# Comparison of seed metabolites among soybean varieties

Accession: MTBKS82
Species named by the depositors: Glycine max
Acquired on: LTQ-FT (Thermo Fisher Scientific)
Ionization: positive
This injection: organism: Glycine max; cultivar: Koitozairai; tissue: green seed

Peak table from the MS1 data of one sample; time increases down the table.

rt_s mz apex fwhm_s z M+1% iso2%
1469 1118.638 1.8e3 129 - - -
1469 609.266 1.5e3 72 - - -
1469 807.128 1.1e3 25 - - -
1472 811.375 1.4e3 27 - - -
1472 811.444 1.1e3 160 - - -
1472 807.400 1.0e3 22 - - -
1475 554.151 3.1e3 14 - - -
1475 610.233 8.7e2 16 - - -
1475 807.331 7.2e2 22 - - -
1477 378.041 2.8e3 41 - - -
1477 980.190 1.2e3 19 - - -
1480 1305.614 1.8e3 51 1 85 -
1480 610.246 8.5e2 13 - - -
1480 1140.748 7.4e2 16 - - -
1483 391.287 1.2e3 18 - - -
1483 1102.646 1.0e3 27 - - -
1486 625.294 1.8e3 21 - - -
1486 249.206 1.4e3 60 - - -
1486 625.248 1.1e3 46 - - -
1486 198.185 1.1e3 30 - - -
1486 1102.535 9.8e2 35 - - -
1486 810.482 8.8e2 45 - - -
1488 235.177 2.4e3 184 - - -
1488 1119.775 1.4e3 38 - - -
1488 1120.694 1.4e3 21 - - -
1488 376.061 7.4e2 38 - - -
1491 507.113 5.4e3 13 - - -
1491 1191.582 4.6e3 10 1 48 -
1491 1092.619 3.9e3 13 - - -
1491 224.185 3.0e3 10 - - -
1491 376.018 2.0e3 16 - - -
1491 524.160 1.2e3 13 - - -
1491 1101.832 1.0e3 109 - - -
1491 540.599 8.3e2 13 - - -
1491 507.077 8.0e2 18 - - -
1493 1091.481 4.9e3 13 1 61 18
1493 224.186 3.4e3 18 - - -
1493 945.508 2.8e3 13 - - -
1493 1091.400 2.8e3 10 - - -
1493 1091.445 2.6e3 10 - - -
1496 266.233 1.7e3 16 - - -
1496 810.898 1.5e3 26 - - -
1496 1118.596 7.3e2 48 - - -
1499 505.134 3.7e3 18 - - -
1499 506.138 2.5e3 16 - - -
1501 376.018 2.1e3 11 - - -
1501 609.267 1.9e3 87 - - -
1501 1119.818 1.3e3 42 - - -
1501 610.234 7.8e2 21 - - -
1507 773.750 2.9e3 16 - - -
1507 810.393 1.6e3 42 2 78 -
1507 811.374 1.1e3 69 - - -
1507 1125.684 9.1e2 24 - - -
1507 1139.741 9.0e2 51 - - -
1507 609.215 7.9e2 24 - - -
1507 117.589 7.5e2 74 - - -
1509 1161.571 3.3e3 10 - - -
1509 1119.692 1.9e3 53 - - -
1509 551.853 1.9e3 109 - - -
1509 405.197 1.2e3 53 - - -
1509 1140.618 9.9e2 57 - - -
1512 610.259 1.6e3 112 - - -
1512 610.269 9.5e2 32 - - -
1512 378.050 8.0e2 11 - - -
1515 1140.657 3.8e3 81 - - -
1515 1123.677 3.3e3 131 - - -
1515 378.039 2.8e3 21 - - -
1515 559.342 1.0e3 35 - - -
1515 1140.706 8.8e2 16 - - -
1517 596.293 2.3e3 11 - - -
1520 380.022 1.4e3 97 - - -
1520 470.358 9.6e2 49 - - -
1520 377.022 9.2e2 19 - - -
1520 811.464 8.9e2 41 - - -
1523 1260.612 3.4e3 11 - - -
1525 540.947 2.9e3 123 - - -
1525 630.307 1.8e3 21 - - -
1525 1119.555 1.1e3 59 - - -
1525 559.354 1.0e3 35 - - -
1528 609.242 1.3e3 158 - - -
1531 625.296 5.2e3 11 - - -
1531 378.040 3.5e3 22 - - -
1531 376.019 2.2e3 35 - - -
1531 1119.600 7.8e2 27 - - -
1533 1091.566 2.5e3 16 - - -
1533 289.092 2.0e3 11 - - -
1533 405.203 1.1e3 31 - - -
1536 1287.602 4.9e3 11 - - -
1536 1396.148 3.1e3 11 - - -
1536 698.293 2.1e3 16 - - -
1536 1395.513 2.0e3 16 - - -
1536 1107.477 1.7e3 11 - - -
1536 975.454 9.0e2 16 - - -
1536 698.796 7.3e2 19 - - -
1539 1161.571 5.1e3 8 - - -
1539 1133.745 1.4e3 46 - - -
1539 188.017 1.2e3 112 - - -
1542 810.896 1.7e3 47 - - -
1542 1102.753 1.3e3 145 - - -
1542 1118.551 8.2e2 69 - - -
1544 609.295 3.4e3 215 - - -
1544 378.016 2.7e3 58 - - -
1544 304.641 1.5e3 42 - - -
1547 266.233 1.5e3 29 - - -
1547 1132.741 1.3e3 20 - - -
1547 382.029 1.0e3 26 - - -
1547 1118.595 8.5e2 22 - - -
1547 198.185 7.5e2 23 - - -
1554 363.664 5.2e3 9 - - -
1554 727.776 3.5e3 12 - - -
1554 728.852 1.7e3 18 - - -
1554 405.197 1.2e3 107 - - -
1554 224.186 1.1e3 66 - - -
1554 380.027 9.4e2 55 - - -
1556 1379.650 3.5e3 17 - - -
1556 376.019 2.4e3 41 - - -
1556 810.850 1.2e3 107 - - -
1556 540.952 1.2e3 20 - - -
1556 610.298 1.0e3 58 - - -
1556 1102.577 9.9e2 98 - - -
1556 811.398 9.6e2 36 - - -
1559 540.612 2.9e3 31 - - -
1559 959.522 2.1e3 18 - - -
1559 1102.536 9.9e2 56 - - -
1559 378.050 9.4e2 42 - - -
1562 380.038 1.7e3 139 - - -
1565 266.233 1.6e3 29 - - -
1568 719.296 3.9e3 13 2 61 -
1568 1416.654 3.5e3 8 - - -
1568 719.280 1.9e3 13 - - -
1568 235.173 1.9e3 49 - - -
1568 1494.932 1.8e3 69 - - -
1568 376.053 9.4e2 117 - - -
1568 376.000 7.9e2 33 - - -
1570 551.352 2.1e3 210 - - -
1570 380.023 1.2e3 82 - - -
1570 810.307 7.7e2 31 - - -
1573 1107.564 6.0e3 13 - - -
1573 1124.542 4.4e3 16 - - -
1573 1107.394 3.8e3 10 - - -
1573 810.872 2.4e3 90 - - -
1573 1119.780 1.8e3 44 - - -
1573 625.292 7.9e2 46 - - -
1575 609.255 3.7e3 232 - - -
1578 712.323 3.0e3 10 - - -
1578 1103.754 7.9e2 18 - - -
1581 1119.693 2.1e3 21 - - -
1581 1141.661 1.7e3 57 - - -
1581 378.046 1.4e3 165 - - -
1586 959.523 4.4e3 11 1 68 -
1586 236.184 2.7e3 88 - - -
1586 379.031 9.2e2 38 - - -
1586 376.060 8.5e2 32 - - -
1589 810.371 2.6e3 478 - - -
1589 265.139 2.1e3 13 - - -
1591 1350.646 1.3e3 19 - - -
1591 1139.613 1.0e3 38 - - -
1591 377.032 7.8e2 52 - - -
1594 611.290 9.6e2 14 - - -
1597 522.355 2.5e3 57 - - -
1597 376.019 2.4e3 16 - - -
1597 249.206 1.7e3 98 - - -
1597 610.212 9.1e2 16 - - -
1600 1105.501 4.8e3 8 - - -
1600 616.285 1.5e3 11 - - -
1600 811.373 1.3e3 43 - - -
1602 1133.744 1.1e3 47 - - -
1602 550.829 1.1e3 44 - - -
1602 1139.703 1.0e3 25 - - -
1605 378.016 2.2e3 57 - - -
1605 188.016 1.1e3 74 - - -
1608 1233.438 1.1e3 19 - - -
1608 405.449 9.5e2 27 - - -
1611 617.299 3.0e3 19 2 97 -
1611 1234.094 2.2e3 16 - - -
1611 1233.485 1.5e3 22 - - -
1611 610.293 1.2e3 27 - - -
1611 610.311 8.1e2 16 - - -
1613 1119.556 1.6e3 19 - - -
1613 522.362 1.5e3 36 - - -
1613 1124.710 1.2e3 36 - - -
1613 810.386 1.1e3 19 - - -
1613 470.357 1.1e3 17 - - -
1613 610.233 8.3e2 63 - - -
1616 376.018 2.4e3 22 1 37 92
1616 235.173 1.9e3 27 - - -
1616 266.232 1.4e3 55 - - -
1616 1102.828 8.9e2 44 - - -
1619 522.356 2.2e3 52 - - -
1619 611.286 1.6e3 87 - - -
1621 1118.637 1.9e3 68 1 71 -
1621 609.229 1.6e3 87 - - -
1621 714.552 1.5e3 49 - - -
1621 198.185 1.2e3 87 - - -
1621 659.797 1.2e3 14 - - -
1624 376.053 9.6e2 41 - - -
1627 1123.708 1.7e3 76 - - -
1627 382.029 1.2e3 66 - - -
1627 117.589 1.1e3 17 - - -
1627 1121.736 9.0e2 22 - - -
